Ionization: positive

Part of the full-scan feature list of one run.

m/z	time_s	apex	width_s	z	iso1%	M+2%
144.994	866	1.1e1	4	-	-	-
101.013	867	1.6e1	9	-	-	-
102.127	867	1.2e1	6	-	-	-
539.204	867	2.7e1	9	-	-	-
145.958	868	3.0e1	3	-	-	-
399.323	868	9.1e0	4	-	-	-
183.965	868	8.1e0	6	-	-	-
546.503	868	6.1e0	4	-	-	-
541.206	869	2.3e1	8	-	-	-
182.969	869	3.1e1	6	-	-	-
286.909	870	1.1e1	4	-	-	-
622.614	870	7.1e0	4	-	-	-
664.674	870	6.1e0	6	-	-	-
543.214	871	9.1e0	3	-	-	-
312.263	871	7.9e0	3	-	-	-
145.963	871	2.7e1	10	-	-	-
467.289	871	2.0e1	5	-	-	-
506.471	871	8.1e0	3	-	-	-
188.979	871	8.1e0	3	-	-	-
244.899	871	6.2e0	3	-	-	-
562.551	872	1.0e1	4	-	-	-
137.965	872	9.2e0	6	-	-	-
507.275	873	1.7e1	6	-	-	-
466.264	873	1.7e1	6	-	-	-
508.506	873	1.1e1	5	-	-	-
548.522	873	9.1e0	5	-	-	-
102.130	873	9.1e0	4	-	-	-
149.025	873	1.0e1	8	-	-	-
245.885	874	2.2e1	5	-	-	-
186.985	874	3.5e1	10	-	-	-
113.965	874	1.0e1	3	-	-	-
178.992	874	5.6e0	4	-	-	-
114.017	875	1.2e1	2	-	-	-
453.788	875	8.1e0	5	-	-	-
454.420	875	4.1e0	4	-	-	-
100.957	875	1.1e1	3	-	-	-
505.260	876	2.1e1	7	-	-	-
138.982	876	1.2e1	4	-	-	-
115.970	876	2.5e1	7	-	-	-
256.267	877	2.2e1	2	-	-	-
142.996	877	2.3e1	6	-	-	-
564.573	877	1.2e1	5	-	-	-
542.207	877	1.0e1	5	-	-	-
245.888	878	2.5e1	5	-	-	-
113.960	878	7.1e0	4	-	-	-
567.555	878	5.1e0	4	-	-	-
284.921	879	2.4e1	5	-	-	-
449.278	879	1.1e1	5	-	-	-
518.470	879	8.1e0	4	-	-	-
270.108	879	2.2e1	4	-	-	-
487.358	879	7.4e0	5	-	-	-
716.229	879	6.1e0	5	-	-	-
584.483	880	6.1e0	4	-	-	-
466.271	880	2.1e1	7	-	-	-
636.300	880	1.1e1	3	-	-	-
639.175	880	8.5e0	5	-	-	-
485.284	880	7.1e0	4	-	-	-
659.296	881	1.7e1	5	-	-	-
113.519	881	5.1e0	2	-	-	-
388.147	881	6.1e0	3	-	-	-
612.659	881	3.0e0	4	-	-	-
538.545	882	1.1e1	7	-	-	-
311.259	882	2.2e1	6	-	-	-
100.016	882	2.2e1	12	-	-	-
624.658	882	9.1e0	5	-	-	-
291.893	882	8.1e0	5	-	-	-
672.669	882	6.1e0	5	-	-	-
113.964	883	8.4e0	2	-	-	-
605.601	883	3.0e0	4	-	-	-
101.512	883	1.5e1	10	-	-	-
286.921	884	1.6e1	3	-	-	-
256.922	884	1.0e1	7	-	-	-
110.021	884	1.7e1	7	-	-	-
302.913	884	6.0e0	3	-	-	-
596.624	885	9.4e0	5	-	-	-
453.776	885	8.1e0	6	-	-	-
185.992	885	7.1e0	3	-	-	-
454.451	885	5.1e0	4	-	-	-
314.287	886	1.4e1	5	-	-	-
137.971	886	6.1e0	6	-	-	-
160.988	886	5.1e0	5	-	-	-
110.953	886	2.4e0	4	-	-	-
466.282	886	1.2e1	6	-	-	-
113.969	887	9.1e0	5	-	-	-
637.323	887	2.5e1	6	-	-	-
138.986	887	1.2e1	4	-	-	-
271.102	887	9.0e0	6	-	-	-
102.092	887	4.1e0	4	-	-	-
541.204	888	2.2e1	5	-	-	-
159.977	888	3.0e0	4	-	-	-
662.681	888	1.2e1	6	-	-	-
443.347	888	6.1e0	6	-	-	-
467.272	889	1.0e1	4	-	-	-
592.595	889	1.0e1	8	-	-	-
630.600	889	8.1e0	9	-	-	-
183.965	889	6.1e0	5	-	-	-
223.992	889	3.6e1	10	-	-	-
286.916	890	2.1e1	4	-	-	-
534.513	890	1.8e1	8	-	-	-
185.993	890	8.1e0	4	-	-	-
539.538	890	8.1e0	7	-	-	-
109.520	890	4.1e0	4	-	-	-
617.615	890	4.1e0	4	-	-	-
620.622	891	1.6e1	4	-	-	-
578.565	891	1.2e1	3	-	-	-
532.483	891	1.1e1	6	-	-	-
161.979	891	7.7e0	11	-	-	-
505.263	891	2.6e1	14	-	-	-
101.508	891	1.6e1	6	-	-	-
522.527	891	1.3e1	4	-	-	-
581.596	891	9.1e0	4	-	-	-
633.651	891	5.1e0	5	-	-	-
140.473	891	4.1e0	5	-	-	-
576.568	892	1.3e1	6	-	-	-
533.488	892	7.3e0	5	-	-	-
571.493	892	4.1e0	4	-	-	-
111.839	892	4.1e0	4	-	-	-
715.212	892	1.4e1	6	-	-	-
582.609	892	1.3e1	5	-	-	-
535.528	892	8.1e0	4	-	-	-
549.527	892	6.1e0	5	-	-	-
562.531	893	1.4e1	5	-	-	-
621.639	893	1.2e1	3	-	-	-
604.575	893	1.2e1	4	-	-	-
140.968	893	1.1e1	4	-	-	-
133.932	893	3.0e0	4	-	-	-
241.897	893	2.1e1	9	-	-	-
592.600	893	1.5e1	6	-	-	-
114.014	893	1.4e1	3	-	-	-
506.264	893	9.1e0	4	-	-	-
147.953	893	4.8e0	4	-	-	-
145.960	894	2.9e1	11	-	-	-
608.633	894	1.1e1	4	-	-	-
103.958	894	9.1e0	4	-	-	-
101.967	894	6.1e0	10	-	-	-
622.630	894	1.6e1	7	-	-	-
482.472	894	1.3e1	4	-	-	-
484.496	894	8.1e0	7	-	-	-
468.471	895	1.1e1	4	-	-	-
523.491	895	1.1e1	4	-	-	-
508.496	896	1.4e1	6	-	-	-
634.591	896	9.3e0	5	-	-	-
165.991	896	2.2e1	7	-	-	-
137.964	896	9.1e0	11	-	-	-
158.961	897	9.1e0	4	-	-	-
574.533	897	1.0e1	4	-	-	-
674.670	897	1.0e1	6	-	-	-
508.485	898	2.2e1	4	-	-	-
506.469	898	1.4e1	5	-	-	-
125.978	898	1.2e1	6	-	-	-
480.456	898	1.2e1	3	-	-	-
287.918	898	9.1e0	4	-	-	-
160.981	898	8.1e0	8	-	-	-
145.957	898	2.9e1	4	-	-	-
510.510	898	2.5e1	6	-	-	-
448.267	898	1.0e1	8	-	-	-
102.511	898	7.5e0	7	-	-	-
582.595	899	1.5e1	6	-	-	-
285.921	899	1.2e1	8	-	-	-
576.559	899	1.8e1	6	-	-	-
102.132	899	1.8e1	16	-	-	-
158.967	899	1.7e1	3	-	-	-
590.572	900	1.9e1	6	-	-	-
662.668	900	1.6e1	4	-	-	-
270.104	900	1.2e1	5	-	-	-
541.216	900	2.8e1	6	-	-	-
566.565	900	2.1e1	7	-	-	-
482.472	901	1.4e1	5	-	-	-
223.990	901	3.2e1	3	-	-	-
507.274	901	2.2e1	5	-	-	-
562.541	901	1.6e1	5	-	-	-
539.204	901	1.5e1	4	-	-	-
113.970	901	1.5e1	5	-	-	-
113.517	901	1.3e1	11	-	-	-
154.975	901	1.1e1	5	-	-	-
103.961	901	1.0e1	7	-	-	-
635.645	901	8.1e0	4	-	-	-
596.618	902	1.9e1	4	-	-	-
137.969	902	1.9e1	5	-	-	-
560.530	902	1.4e1	3	-	-	-
224.997	902	8.1e0	5	-	-	-
626.673	902	8.1e0	3	-	-	-
146.986	902	1.9e1	6	-	-	-
512.523	902	1.4e1	3	-	-	-
632.621	903	1.4e1	9	-	-	-
650.666	903	1.3e1	4	-	-	-
101.964	903	1.1e1	4	-	-	-
313.925	903	2.1e1	6	-	-	-
567.567	903	1.1e1	4	-	-	-
631.594	903	9.1e0	4	-	-	-
147.948	903	9.1e0	3	-	-	-
536.529	904	3.0e1	4	-	-	-
576.559	904	1.7e1	4	-	-	-
534.503	904	1.6e1	7	-	-	-
119.963	905	8.2e0	6	-	-	-
618.605	905	2.4e1	4	-	-	-
541.210	905	1.7e1	4	-	-	-
628.608	905	1.2e1	3	-	-	-
110.021	906	3.0e1	21	-	-	-
580.591	906	1.9e1	4	-	-	-
140.963	906	1.6e1	5	-	-	-
124.969	906	1.4e1	5	-	-	-
112.086	906	1.1e1	4	-	-	-
670.627	906	1.1e1	5	-	-	-
641.152	906	7.1e0	4	-	-	-
138.985	906	2.8e1	4	-	-	-
622.625	906	1.9e1	5	-	-	-
467.277	906	1.4e1	9	-	-	-
137.971	906	1.4e1	2	-	-	-
215.900	906	1.1e1	4	-	-	-
105.957	906	8.1e0	5	-	-	-
241.894	907	2.5e1	2	-	-	-
114.020	907	2.4e1	7	-	-	-
535.514	907	1.3e1	6	-	-	-
101.012	907	3.5e1	26	-	-	-
604.580	907	1.8e1	9	-	-	-
534.519	907	1.6e1	3	-	-	-
302.991	907	7.7e0	4	-	-	-
101.512	908	3.8e1	4	-	-	-
494.482	908	2.4e1	5	-	-	-
554.439	908	1.0e1	8	-	-	-
704.702	908	8.1e0	9	-	-	-
110.939	908	7.4e0	3	-	-	-
634.629	908	2.0e1	8	-	-	-
244.894	909	2.2e1	4	-	-	-
606.599	909	1.9e1	8	-	-	-
179.000	909	1.2e1	5	-	-	-
117.963	909	2.0e1	17	-	-	-
644.629	909	1.9e1	7	-	-	-
102.510	909	1.7e1	6	-	-	-
541.221	909	1.6e1	4	-	-	-
574.550	909	1.5e1	6	-	-	-
470.483	909	1.0e1	3	-	-	-
613.630	909	6.1e0	5	-	-	-
113.966	910	2.0e1	3	-	-	-
497.488	910	7.1e0	3	-	-	-
141.960	910	3.0e1	9	-	-	-
114.016	910	2.1e1	4	-	-	-
577.555	910	1.1e1	7	-	-	-
111.280	910	9.1e0	16	-	-	-
622.636	911	2.1e1	4	-	-	-
520.499	911	1.7e1	6	-	-	-
660.634	911	1.4e1	7	-	-	-
285.921	911	1.1e1	5	-	-	-
665.676	911	8.1e0	5	-	-	-
603.558	911	7.1e0	5	-	-	-
114.520	911	6.1e0	8	-	-	-
313.285	911	3.5e1	3	-	-	-
646.627	911	2.0e1	7	-	-	-
662.656	911	1.4e1	4	-	-	-
185.989	911	1.3e1	15	-	-	-
111.918	911	1.2e1	5	-	-	-
136.025	911	1.1e1	4	-	-	-
507.281	912	3.5e1	14	-	-	-
540.552	912	2.3e1	8	-	-	-
554.584	912	1.8e1	4	-	-	-
546.518	912	1.7e1	3	-	-	-
124.965	912	1.1e1	6	-	-	-
534.511	912	2.7e1	7	-	-	-
566.580	912	2.7e1	5	-	-	-
541.212	912	2.1e1	7	-	-	-
670.640	912	1.4e1	5	-	-	-
183.967	912	1.3e1	4	-	-	-
484.491	912	1.3e1	5	-	-	-
664.680	912	1.3e1	4	-	-	-
256.922	913	2.4e1	5	-	-	-
620.619	913	2.3e1	8	-	-	-
662.641	913	1.4e1	6	-	-	-
635.641	913	1.2e1	6	-	-	-
447.274	913	1.2e1	4	-	-	-
525.520	913	2.1e1	4	-	-	-
674.694	913	7.7e0	5	-	-	-
456.464	913	5.5e0	7	-	-	-
590.573	914	2.8e1	4	-	-	-
522.509	914	2.4e1	5	-	-	-
649.653	914	1.8e1	5	-	-	-
518.478	914	1.8e1	4	-	-	-
165.994	914	3.8e1	27	-	-	-
508.500	914	2.4e1	4	-	-	-
630.606	914	2.3e1	8	-	-	-
536.517	914	2.2e1	4	-	-	-
526.544	914	2.0e1	5	-	-	-
167.996	914	1.5e1	3	-	-	-
102.511	914	1.2e1	12	-	-	-
564.558	915	3.0e1	8	-	-	-
496.498	915	2.1e1	6	-	-	-
570.494	915	1.7e1	3	-	-	-
566.570	915	2.2e1	4	-	-	-
302.895	915	1.1e1	5	-	-	-
285.914	915	1.0e1	7	-	-	-
111.863	915	9.1e0	4	-	-	-
732.742	915	5.1e0	7	-	-	-
286.916	916	2.5e1	10	-	-	-
623.615	916	2.1e1	2	-	-	-
137.969	916	1.9e1	6	-	-	-
524.514	916	2.6e1	4	-	-	-
632.622	916	2.3e1	4	-	-	-
241.893	916	2.0e1	7	-	-	-
506.478	916	1.2e1	6	-	-	-
471.337	916	1.0e1	6	-	-	-
684.659	916	9.3e0	6	-	-	-
543.480	916	7.4e0	5	-	-	-
568.590	917	2.2e1	5	-	-	-
582.605	917	1.7e1	5	-	-	-
509.484	917	1.4e1	6	-	-	-
287.915	917	8.1e0	5	-	-	-
519.146	917	1.9e1	5	-	-	-
313.282	918	3.6e1	12	-	-	-
146.987	918	2.7e1	6	-	-	-
593.280	918	1.9e1	4	-	-	-
567.580	918	1.5e1	3	-	-	-
508.484	918	1.5e1	4	-	-	-
647.614	918	1.3e1	6	-	-	-
131.533	918	5.5e0	4	-	-	-
510.512	918	2.5e1	3	-	-	-
595.609	918	1.6e1	4	-	-	-
113.519	918	1.5e1	14	-	-	-
247.887	918	1.1e1	6	-	-	-
160.987	918	6.3e0	6	-	-	-
172.993	918	6.0e0	5	-	-	-
524.525	919	3.3e1	4	-	-	-
552.565	919	2.9e1	4	-	-	-
569.200	919	2.0e1	6	-	-	-
623.628	919	1.8e1	3	-	-	-
563.533	919	1.4e1	3	-	-	-
525.522	919	1.0e1	4	-	-	-
138.986	919	2.4e1	3	-	-	-
117.963	919	2.2e1	5	-	-	-
496.491	919	1.8e1	5	-	-	-
494.818	919	1.7e1	7	-	-	-
577.544	919	1.5e1	6	-	-	-
670.631	919	1.2e1	5	-	-	-
119.959	919	7.1e0	5	-	-	-
142.993	920	3.6e1	4	-	-	-
578.573	920	2.9e1	8	-	-	-
636.636	920	2.3e1	5	-	-	-
102.131	920	1.9e1	10	-	-	-
167.993	920	1.7e1	3	-	-	-
102.094	920	1.3e1	4	-	-	-
154.967	920	1.1e1	4	-	-	-
538.539	920	3.6e1	10	-	-	-
592.591	920	3.0e1	4	-	-	-
564.546	920	2.9e1	4	-	-	-
510.500	920	2.6e1	5	-	-	-
508.506	921	1.9e1	4	-	-	-
156.999	921	1.5e1	5	-	-	-
660.668	921	1.5e1	5	-	-	-
518.503	921	1.1e1	5	-	-	-
110.975	921	1.1e1	3	-	-	-
530.470	921	9.1e0	3	-	-	-
295.894	921	7.1e0	4	-	-	-
114.020	921	2.6e1	17	-	-	-
632.617	921	2.4e1	8	-	-	-
674.646	921	1.7e1	3	-	-	-
124.967	921	1.4e1	10	-	-	-
576.554	922	2.3e1	7	-	-	-
589.552	922	1.3e1	3	-	-	-
603.586	922	1.3e1	6	-	-	-
709.642	922	5.1e0	5	-	-	-
568.580	922	2.9e1	5	-	-	-
522.513	922	2.9e1	5	-	-	-
594.605	922	2.6e1	3	-	-	-
103.960	922	1.7e1	6	-	-	-
927.251	922	1.2e1	3	-	-	-
272.903	922	6.2e0	6	-	-	-
169.990	922	5.1e0	4	-	-	-
548.521	923	2.9e1	6	-	-	-
146.985	923	2.8e1	5	-	-	-
554.570	923	2.6e1	4	-	-	-
579.570	923	2.3e1	5	-	-	-
560.525	923	2.1e1	6	-	-	-
112.114	923	6.1e0	4	-	-	-
510.507	923	2.9e1	7	-	-	-
586.538	923	1.6e1	3	-	-	-
592.593	924	2.6e1	3	-	-	-
686.618	924	1.0e1	5	-	-	-
545.488	924	8.1e0	3	-	-	-
591.590	924	1.7e1	4	-	-	-
111.926	924	9.1e0	5	-	-	-
657.611	924	8.1e0	8	-	-	-
596.618	925	2.5e1	5	-	-	-
142.988	925	2.4e1	5	-	-	-
628.593	925	1.7e1	4	-	-	-
149.944	925	4.1e0	4	-	-	-
526.526	925	2.4e1	6	-	-	-
563.551	925	2.1e1	4	-	-	-
618.608	925	2.1e1	5	-	-	-
453.796	926	3.3e1	5	-	-	-
652.675	926	2.2e1	9	-	-	-
131.535	926	7.1e0	7	-	-	-
552.556	926	3.1e1	4	1	55	-
157.085	926	8.1e0	3	-	-	-
687.648	926	6.6e0	6	-	-	-
581.599	927	2.2e1	9	-	-	-
244.890	927	1.9e1	2	-	-	-
586.554	927	1.7e1	3	-	-	-
383.285	927	1.3e1	4	-	-	-
555.584	927	1.2e1	4	-	-	-
541.226	927	1.2e1	11	-	-	-
466.443	927	1.1e1	4	-	-	-
